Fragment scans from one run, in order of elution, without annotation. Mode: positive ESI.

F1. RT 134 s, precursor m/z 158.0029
72.081 <4>, 78.998 <8>, 97.008 <36>, 106.992 <22>
112.076 <1>, 113.060 <4>, 125.003 <100>, 148.019 <3>

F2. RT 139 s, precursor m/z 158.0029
72.081 <4>, 78.998 <10>, 97.008 <36>, 106.992 <22>
113.060 <4>, 120.024 <1>, 125.003 <100>, 148.018 <3>

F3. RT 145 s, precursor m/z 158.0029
72.081 <4>, 78.997 <9>, 97.008 <37>, 106.992 <22>
113.060 <5>, 125.003 <100>, 130.008 <1>, 148.018 <4>

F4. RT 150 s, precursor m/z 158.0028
72.081 <5>, 78.998 <10>, 97.008 <37>, 102.092 <2>
106.992 <23>, 112.076 <1>, 113.060 <4>, 125.003 <100>
148.018 <4>

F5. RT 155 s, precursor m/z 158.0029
72.081 <5>, 78.998 <9>, 97.008 <37>, 106.992 <24>
112.076 <1>, 113.060 <5>, 125.003 <100>, 130.008 <1>
148.019 <3>

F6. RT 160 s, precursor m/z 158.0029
72.081 <4>, 78.998 <9>, 97.008 <38>, 106.992 <25>
113.060 <3>, 125.003 <100>, 130.008 <1>, 148.019 <4>

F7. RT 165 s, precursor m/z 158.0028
63.003 <1>, 72.081 <4>, 78.998 <9>, 95.050 <1>
97.008 <36>, 106.992 <21>, 113.060 <5>, 125.003 <100>
148.019 <4>

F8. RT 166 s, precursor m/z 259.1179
69.034 <100>, 87.044 <11>, 146.059 <7>, 155.020 <6>
224.818 <12>

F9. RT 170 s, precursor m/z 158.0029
69.034 <1>, 72.081 <3>, 78.997 <9>, 95.049 <1>
97.008 <36>, 106.992 <22>, 113.060 <4>, 120.024 <1>
125.003 <100>, 148.018 <4>

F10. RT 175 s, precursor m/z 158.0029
72.081 <4>, 78.998 <9>, 97.008 <33>, 106.992 <22>
113.060 <4>, 125.003 <100>, 148.019 <3>

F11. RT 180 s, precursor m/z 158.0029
72.081 <4>, 78.998 <8>, 97.008 <36>, 106.992 <22>
112.076 <1>, 113.060 <4>, 120.024 <1>, 125.003 <100>
148.018 <4>, 152.998 <1>

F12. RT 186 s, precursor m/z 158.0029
72.081 <4>, 78.998 <9>, 95.050 <1>, 97.008 <36>
106.992 <22>, 112.076 <1>, 113.060 <4>, 125.003 <100>
148.018 <4>

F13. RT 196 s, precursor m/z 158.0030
72.081 <4>, 74.061 <1>, 78.998 <9>, 95.049 <1>
97.008 <34>, 106.992 <22>, 112.075 <1>, 113.060 <3>
120.024 <1>, 125.003 <100>, 148.019 <4>

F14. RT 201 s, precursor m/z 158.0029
72.081 <4>, 78.998 <9>, 97.008 <36>, 106.992 <22>
112.077 <1>, 113.060 <4>, 120.024 <1>, 125.003 <100>
130.008 <2>, 148.019 <3>

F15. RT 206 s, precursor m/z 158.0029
72.081 <4>, 78.997 <8>, 97.008 <36>, 106.992 <25>
112.076 <1>, 113.060 <3>, 120.024 <1>, 125.003 <100>
148.019 <4>

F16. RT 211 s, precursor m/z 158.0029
72.081 <5>, 78.998 <8>, 95.049 <1>, 97.008 <32>
106.992 <23>, 113.060 <4>, 120.024 <1>, 125.003 <100>
148.018 <3>

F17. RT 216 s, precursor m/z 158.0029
72.081 <4>, 78.997 <8>, 95.049 <1>, 97.008 <36>
106.992 <23>, 113.060 <4>, 120.024 <1>, 125.003 <100>
130.008 <1>, 148.019 <4>

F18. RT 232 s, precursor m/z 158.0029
72.081 <4>, 78.998 <10>, 97.008 <38>, 106.992 <22>
112.075 <1>, 113.060 <5>, 120.024 <1>, 125.003 <100>
148.019 <4>

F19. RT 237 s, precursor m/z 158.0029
72.081 <4>, 78.998 <9>, 97.008 <36>, 106.992 <22>
112.076 <1>, 113.060 <5>, 120.024 <1>, 125.003 <100>
148.019 <4>

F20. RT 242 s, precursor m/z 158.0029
72.081 <4>, 78.998 <8>, 97.008 <35>, 106.992 <23>
113.060 <4>, 125.003 <100>, 130.008 <1>, 148.018 <4>

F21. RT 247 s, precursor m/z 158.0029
72.081 <4>, 78.998 <8>, 97.008 <36>, 106.992 <23>
113.060 <4>, 116.071 <1>, 120.024 <2>, 125.003 <100>
148.018 <5>

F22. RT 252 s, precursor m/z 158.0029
72.081 <4>, 78.998 <8>, 97.008 <37>, 102.091 <1>
106.992 <22>, 113.060 <3>, 120.023 <1>, 125.003 <100>
148.018 <4>

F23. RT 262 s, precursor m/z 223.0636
57.070 <64>, 58.056 <61>, 74.982 <55>, 91.057 <71>
176.982 <61>, 223.063 <100>

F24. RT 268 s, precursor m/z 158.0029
57.071 <2>, 72.081 <5>, 78.998 <9>, 97.008 <36>
102.092 <6>, 106.992 <22>, 113.060 <4>, 120.024 <1>
125.003 <100>, 130.008 <1>, 148.019 <5>

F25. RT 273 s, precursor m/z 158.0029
57.071 <1>, 72.081 <5>, 78.998 <9>, 97.008 <32>
102.091 <2>, 106.992 <23>, 112.076 <1>, 113.060 <6>
120.024 <2>, 125.003 <100>, 130.008 <1>, 148.019 <5>

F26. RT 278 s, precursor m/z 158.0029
72.081 <6>, 78.998 <9>, 97.008 <37>, 102.091 <3>
106.992 <23>, 113.060 <5>, 125.003 <100>, 130.008 <1>
148.018 <5>

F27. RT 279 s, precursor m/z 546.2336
57.071 <11>, 74.097 <100>, 78.911 <1>, 122.844 <1>
177.035 <2>, 218.225 <13>, 218.252 <4>, 287.129 <1>
303.327 <3>, 307.378 <1>

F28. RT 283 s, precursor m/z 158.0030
57.071 <1>, 69.034 <1>, 72.081 <6>, 78.998 <9>
97.008 <36>, 102.092 <3>, 106.992 <22>, 113.060 <5>
120.023 <2>, 125.003 <100>, 148.019 <4>

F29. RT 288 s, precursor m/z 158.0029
57.071 <1>, 72.081 <5>, 78.998 <10>, 97.008 <37>
102.092 <3>, 106.992 <23>, 113.060 <6>, 120.024 <2>
125.003 <100>, 130.008 <1>, 148.018 <5>

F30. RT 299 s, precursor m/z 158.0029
72.081 <5>, 78.998 <9>, 97.008 <34>, 102.092 <3>
106.992 <23>, 113.060 <4>, 116.071 <1>, 120.024 <1>
125.003 <100>, 130.008 <1>, 148.018 <4>

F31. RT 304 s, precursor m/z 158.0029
57.070 <2>, 69.034 <1>, 72.081 <7>, 74.061 <1>
78.998 <10>, 97.008 <34>, 102.092 <2>, 106.992 <22>
112.076 <1>, 113.060 <6>, 120.024 <2>, 125.003 <100>
130.008 <1>, 148.018 <5>

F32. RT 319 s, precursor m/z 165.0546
53.039 <1>, 79.055 <3>, 83.061 <1>, 95.049 <1>
105.034 <1>, 107.013 <1>, 107.050 <2>, 107.060 <1>
109.065 <1>, 122.036 <6>, 125.060 <1>, 135.044 <2>
135.055 <1>, 137.060 <1>, 148.087 <1>, 150.031 <14>
165.055 <100>

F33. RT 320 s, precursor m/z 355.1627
91.058 <13>, 180.063 <4>, 204.063 <100>, 224.855 <12>
241.879 <4>, 271.068 <13>, 285.009 <5>

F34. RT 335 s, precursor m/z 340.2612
57.071 <13>, 74.097 <100>, 98.985 <45>, 116.995 <2>
155.047 <3>, 211.110 <1>, 224.837 <1>, 224.859 <2>

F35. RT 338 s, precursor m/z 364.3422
53.044 <6>, 57.070 <12>, 63.914 <5>, 74.097 <100>
121.073 <6>, 224.846 <15>

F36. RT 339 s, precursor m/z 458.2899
52.079 <2>, 57.071 <12>, 74.097 <100>, 100.027 <2>
133.055 <2>, 133.065 <12>, 174.807 <2>, 218.961 <15>
245.869 <2>, 303.325 <3>, 324.072 <2>, 383.703 <2>

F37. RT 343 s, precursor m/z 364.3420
57.070 <14>, 72.986 <3>, 74.097 <100>, 91.099 <3>
92.960 <3>, 303.333 <4>, 355.082 <3>

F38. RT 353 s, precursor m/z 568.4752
57.071 <9>, 74.097 <100>, 224.868 <13>, 568.470 <28>

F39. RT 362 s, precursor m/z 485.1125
62.936 <7>, 68.008 <7>, 89.060 <7>, 144.941 <6>
303.327 <13>, 485.110 <100>

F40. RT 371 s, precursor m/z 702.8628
89.060 <7>, 90.977 <76>, 136.153 <5>, 158.964 <55>
174.125 <5>, 183.172 <5>, 226.951 <100>, 268.140 <6>
449.438 <5>, 503.466 <7>

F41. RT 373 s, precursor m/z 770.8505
60.000 <4>, 90.977 <68>, 158.964 <62>, 218.229 <23>
218.256 <26>, 226.951 <100>, 292.306 <5>, 300.070 <5>
303.317 <7>, 362.926 <8>

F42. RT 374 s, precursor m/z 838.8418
65.061 <5>, 90.977 <60>, 158.964 <53>, 186.792 <5>
222.886 <5>, 224.908 <15>, 226.952 <100>, 362.925 <16>
430.912 <7>

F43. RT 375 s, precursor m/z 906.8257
77.058 <6>, 90.977 <37>, 148.900 <6>, 158.964 <55>
190.220 <6>, 217.917 <23>, 217.943 <54>, 226.951 <100>
294.747 <6>, 303.316 <10>, 362.926 <23>

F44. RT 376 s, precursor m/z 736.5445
57.070 <7>, 57.080 <5>, 74.097 <100>, 162.070 <6>
224.895 <12>, 224.918 <7>, 360.117 <6>, 472.232 <6>
495.266 <15>, 519.734 <6>, 551.329 <7>, 607.386 <6>
635.684 <7>, 662.090 <6>

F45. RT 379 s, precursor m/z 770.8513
90.977 <62>, 158.964 <55>, 209.808 <5>, 224.902 <10>
224.923 <7>, 226.952 <100>, 362.926 <7>

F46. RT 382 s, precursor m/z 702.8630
89.060 <4>, 90.977 <68>, 127.138 <4>, 158.964 <58>
222.109 <6>, 222.135 <12>, 226.951 <100>, 362.926 <5>
418.953 <3>

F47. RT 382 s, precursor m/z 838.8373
74.983 <6>, 90.977 <45>, 158.964 <51>, 182.986 <5>
183.005 <5>, 224.904 <17>, 226.951 <100>, 333.154 <7>
362.928 <18>, 384.285 <5>, 735.711 <6>, 762.674 <7>

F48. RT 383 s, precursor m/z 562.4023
57.071 <10>, 74.097 <100>, 94.869 <2>, 219.148 <14>
303.318 <2>, 321.126 <3>, 336.784 <1>, 377.188 <5>
433.249 <2>

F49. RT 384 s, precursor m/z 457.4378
57.071 <11>, 58.050 <4>, 74.097 <100>, 112.116 <4>
163.119 <4>, 184.889 <10>, 224.900 <8>, 224.925 <9>
252.877 <6>, 338.341 <7>

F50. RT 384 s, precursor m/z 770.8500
66.055 <4>, 67.049 <4>, 90.977 <59>, 104.107 <4>
158.964 <57>, 219.238 <29>, 226.951 <100>, 336.280 <4>
362.925 <7>

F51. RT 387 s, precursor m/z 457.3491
53.047 <4>, 74.097 <12>, 158.137 <5>, 184.889 <26>
185.915 <5>, 223.085 <18>, 252.875 <6>, 401.226 <6>
457.350 <100>

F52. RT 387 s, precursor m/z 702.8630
90.977 <86>, 158.964 <64>, 191.141 <3>, 226.951 <100>
303.314 <4>, 303.349 <4>, 362.925 <6>, 504.226 <4>
567.411 <3>

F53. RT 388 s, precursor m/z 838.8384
60.953 <4>, 90.977 <49>, 97.909 <5>, 158.964 <52>
221.105 <20>, 226.951 <100>, 294.939 <7>, 362.925 <18>
542.880 <5>, 593.073 <4>

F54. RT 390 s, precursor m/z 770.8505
65.905 <4>, 90.977 <62>, 151.992 <4>, 155.074 <3>
156.942 <4>, 158.964 <57>, 201.084 <4>, 226.951 <100>
294.937 <4>, 303.321 <8>, 343.374 <4>, 362.925 <5>
480.786 <4>, 746.580 <4>

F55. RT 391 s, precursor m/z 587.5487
69.013 <6>, 72.103 <6>, 303.308 <11>, 303.344 <11>
441.417 <5>, 587.547 <100>

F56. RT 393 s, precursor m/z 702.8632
52.078 <2>, 89.060 <5>, 90.977 <71>, 158.964 <63>
226.951 <100>, 253.921 <3>, 275.077 <3>, 303.339 <6>
362.926 <4>, 501.304 <3>

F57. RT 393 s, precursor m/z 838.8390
90.977 <50>, 95.911 <4>, 97.012 <5>, 97.093 <5>
158.964 <51>, 223.079 <14>, 226.951 <100>, 362.924 <16>

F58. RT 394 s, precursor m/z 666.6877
57.071 <7>, 72.015 <5>, 74.097 <17>, 90.977 <13>
118.886 <5>, 158.066 <5>, 158.964 <5>, 226.953 <10>
309.325 <26>, 310.310 <100>, 311.296 <6>, 327.298 <6>
327.335 <27>, 431.994 <5>, 513.902 <6>, 528.967 <5>

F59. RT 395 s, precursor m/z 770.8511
89.912 <3>, 90.977 <61>, 104.107 <3>, 158.964 <61>
168.813 <3>, 192.953 <3>, 226.926 <6>, 226.951 <100>
294.938 <5>, 303.308 <4>, 303.345 <6>, 362.925 <9>
381.703 <4>, 721.699 <3>

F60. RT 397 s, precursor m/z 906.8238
90.977 <45>, 131.938 <5>, 137.930 <5>, 158.964 <48>
205.091 <5>, 224.888 <9>, 224.913 <11>, 226.927 <7>
226.951 <100>, 294.940 <8>, 362.924 <18>, 379.455 <6>
430.915 <6>, 486.803 <5>, 503.706 <6>, 588.639 <6>
725.688 <6>, 785.669 <5>

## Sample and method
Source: Escherichia coli
Instrument: Q Exactive HF
Preparation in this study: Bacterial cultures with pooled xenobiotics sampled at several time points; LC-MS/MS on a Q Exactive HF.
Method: Q Exactive HF
Treatment: control (no xenobiotics)
Time: time point 1
Project: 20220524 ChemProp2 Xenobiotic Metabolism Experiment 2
